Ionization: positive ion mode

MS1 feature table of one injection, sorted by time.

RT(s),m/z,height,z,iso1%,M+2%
7,159.960,1.2e1,-,-,-
10,128.949,5.3e1,-,-,-
11,159.965,1.2e1,-,-,-
15,143.958,2.3e1,-,-,-
18,139.962,1.4e1,-,-,-
18,135.943,1.3e1,-,-,-
19,118.942,1.4e1,-,-,-
21,113.962,4.6e1,-,-,-
21,128.950,3.7e1,-,-,-
26,113.965,4.5e1,-,-,-
26,186.957,2.8e1,-,-,-
26,145.929,2.5e1,-,-,-
27,117.934,3.0e1,-,-,-
27,135.944,2.0e1,-,-,-
28,241.883,1.1e1,-,-,-
31,128.954,3.7e1,-,-,-
32,113.963,4.1e1,-,-,-
34,142.961,1.7e1,-,-,-
34,128.950,3.7e1,-,-,-
34,114.969,1.3e1,-,-,-
36,130.966,4.1e1,-,-,-
37,118.940,1.5e1,-,-,-
38,158.962,6.3e1,-,-,-
39,145.928,2.6e1,-,-,-
41,146.165,4.0e1,-,-,-
42,129.033,6.4e1,-,-,-
42,703.791,3.6e1,-,-,-
42,526.893,5.9e1,-,-,-
42,443.865,4.5e1,-,-,-
42,442.866,4.3e1,-,-,-
42,416.859,4.1e1,-,-,-
42,411.919,4.1e1,-,-,-
42,674.810,3.8e1,-,-,-
42,132.999,3.6e1,-,-,-
42,446.830,3.2e1,-,-,-
42,497.915,3.0e1,-,-,-
42,610.887,2.4e1,-,-,-
42,582.886,1.9e1,-,-,-
42,897.786,1.2e1,-,-,-
43,201.973,7.3e1,-,-,-
43,269.950,5.6e1,-,-,-
43,524.895,4.8e1,-,-,-
43,412.915,4.0e1,-,-,-
43,110.264,3.7e1,-,-,-
43,226.896,1.3e1,-,-,-
43,330.851,5.4e1,-,-,-
43,100.024,4.3e1,-,-,-
43,116.985,3.6e1,-,-,-
43,105.004,2.9e1,-,-,-
43,123.038,2.5e1,-,-,-
43,588.812,1.7e1,-,-,-
44,117.945,5.2e1,-,-,-
46,358.833,7.1e1,-,-,-
46,1165.436,5.4e1,-,-,-
46,921.546,4.5e1,-,-,-
47,1039.502,6.5e1,-,-,-
47,714.644,6.2e1,-,-,-
47,956.524,6.1e1,-,-,-
47,1167.437,4.4e1,-,-,-
47,1282.390,4.2e1,-,-,-
47,190.911,7.0e1,-,-,-
47,1056.445,6.5e1,-,-,-
47,1042.476,5.9e1,-,-,-
47,1007.506,5.8e1,-,-,-
47,1034.497,5.5e1,-,-,-
47,1202.423,4.6e1,-,-,-
47,1000.509,4.4e1,-,-,-
48,448.752,5.3e1,-,-,-
50,133.059,5.6e1,-,-,-
50,298.990,5.8e1,-,-,-
52,177.061,3.9e1,-,-,-
52,348.769,2.9e1,-,-,-
53,118.082,4.3e1,-,-,-
53,166.915,1.7e1,-,-,-
54,202.949,2.0e1,-,-,-
55,129.054,5.0e1,-,-,-
56,139.036,4.4e1,-,-,-
56,120.066,2.3e1,-,-,-
56,261.035,6.9e1,-,-,-
56,462.175,4.2e1,-,-,-
56,143.030,1.9e1,-,-,-
57,109.027,7.2e1,-,-,-
57,783.193,7.0e1,-,-,-
57,115.039,6.3e1,-,-,-
57,189.039,4.7e1,-,-,-
57,1055.311,3.2e1,-,-,-
57,112.050,3.0e1,-,-,-
57,1043.364,2.8e1,-,-,-
57,1228.358,2.2e1,-,-,-
57,541.134,7.6e1,-,-,-
57,1407.430,6.7e1,-,-,-
57,136.061,5.4e1,-,-,-
57,725.198,5.3e1,-,-,-
57,1032.294,4.8e1,-,-,-
57,541.625,3.7e1,-,-,-
57,106.048,1.5e1,-,-,-
58,275.990,6.0e1,-,-,-
58,366.110,4.4e1,-,-,-
58,836.123,3.8e1,-,-,-
58,174.076,3.9e1,-,-,-
59,499.101,3.8e1,-,-,-
59,1201.242,2.7e1,-,-,-
59,838.127,1.7e1,-,-,-
59,800.109,1.5e1,-,-,-
59,397.037,2.6e1,-,-,-
59,874.071,2.5e1,-,-,-
60,457.017,2.5e1,-,-,-
60,554.949,1.3e1,-,-,-
60,275.986,5.5e1,-,-,-
60,494.011,2.1e1,-,-,-
60,113.961,1.7e1,-,-,-
61,145.044,2.0e1,-,-,-
61,120.064,1.4e1,-,-,-
61,460.201,5.1e1,-,-,-
61,433.018,2.0e1,-,-,-
61,116.066,1.6e1,-,-,-
62,275.993,5.0e1,-,-,-
62,129.016,1.6e1,-,-,-
63,333.955,1.5e1,-,-,-
63,175.113,1.2e1,-,-,-
63,161.092,1.2e1,-,-,-
64,205.947,2.9e1,-,-,-
64,189.034,2.4e1,-,-,-
64,334.965,2.0e1,-,-,-
64,128.946,1.6e1,-,-,-
65,261.040,1.6e1,-,-,-
66,277.027,6.8e1,-,-,-
66,543.132,2.9e1,-,-,-
66,393.983,1.8e1,-,-,-
66,322.964,2.0e1,-,-,-
66,102.053,1.3e1,-,-,-
67,115.039,2.8e1,-,-,-
67,143.032,1.6e1,-,-,-
68,157.012,3.5e1,-,-,-
68,261.046,1.3e1,-,-,-
69,128.033,1.2e1,-,-,-
70,362.999,2.5e1,-,-,-
71,128.953,3.2e1,-,-,-
73,158.957,2.7e1,-,-,-
73,143.960,1.5e1,-,-,-
73,349.955,1.2e1,-,-,-
73,113.965,3.0e1,-,-,-
73,514.125,2.8e1,-,-,-
73,130.964,1.8e1,-,-,-
74,383.077,2.9e1,-,-,-
74,114.976,1.3e1,-,-,-
75,174.072,2.1e1,-,-,-
76,145.046,1.2e1,-,-,-
77,145.958,1.5e1,-,-,-
78,141.959,4.3e1,-,-,-
78,136.062,4.3e1,-,-,-
79,146.091,7.4e1,-,-,-
79,115.042,4.9e1,-,-,-
79,101.022,2.1e1,-,-,-
80,141.956,4.4e1,1,16,-
80,124.041,3.3e1,-,-,-
81,451.038,3.0e1,-,-,-
81,130.966,2.1e1,-,-,-
82,143.032,3.2e1,-,-,-
82,115.037,2.3e1,-,-,-
82,141.959,3.8e1,-,-,-
82,125.021,2.3e1,-,-,-
82,130.048,2.0e1,-,-,-
83,228.042,1.4e1,-,-,-
83,148.058,2.4e1,-,-,-
84,467.980,1.2e1,-,-,-
84,158.962,3.8e1,-,-,-
85,277.028,3.3e1,-,-,-
85,246.991,1.6e1,-,-,-
85,308.089,1.1e1,-,-,-
85,191.013,2.5e1,-,-,-
85,175.024,2.2e1,-,-,-
86,104.051,2.9e1,-,-,-
86,450.964,1.2e1,-,-,-
87,125.025,2.1e1,-,-,-
87,308.086,2.7e1,-,-,-
88,203.053,1.2e1,-,-,-
88,463.981,3.5e1,-,-,-
88,134.038,1.2e1,-,-,-
89,405.983,7.3e1,-,-,-
89,227.014,6.2e1,-,-,-
89,187.024,3.1e1,-,-,-
89,170.020,3.0e1,-,-,-
89,123.005,2.9e1,-,-,-
89,450.972,6.6e1,-,-,-
90,147.027,5.4e1,-,-,-
90,230.987,4.3e1,-,-,-
90,263.957,2.9e1,-,-,-
90,187.100,2.5e1,-,-,-
91,348.064,4.6e1,-,-,-
91,215.011,4.4e1,-,-,-
91,189.035,2.3e1,-,-,-
92,130.016,1.2e1,-,-,-
92,229.156,3.5e1,-,-,-
93,381.078,2.5e1,-,-,-
94,129.019,5.1e1,-,-,-
94,256.128,2.4e1,-,-,-
94,139.005,3.0e1,-,-,-
95,130.050,4.4e1,-,-,-
95,145.929,1.2e1,-,-,-
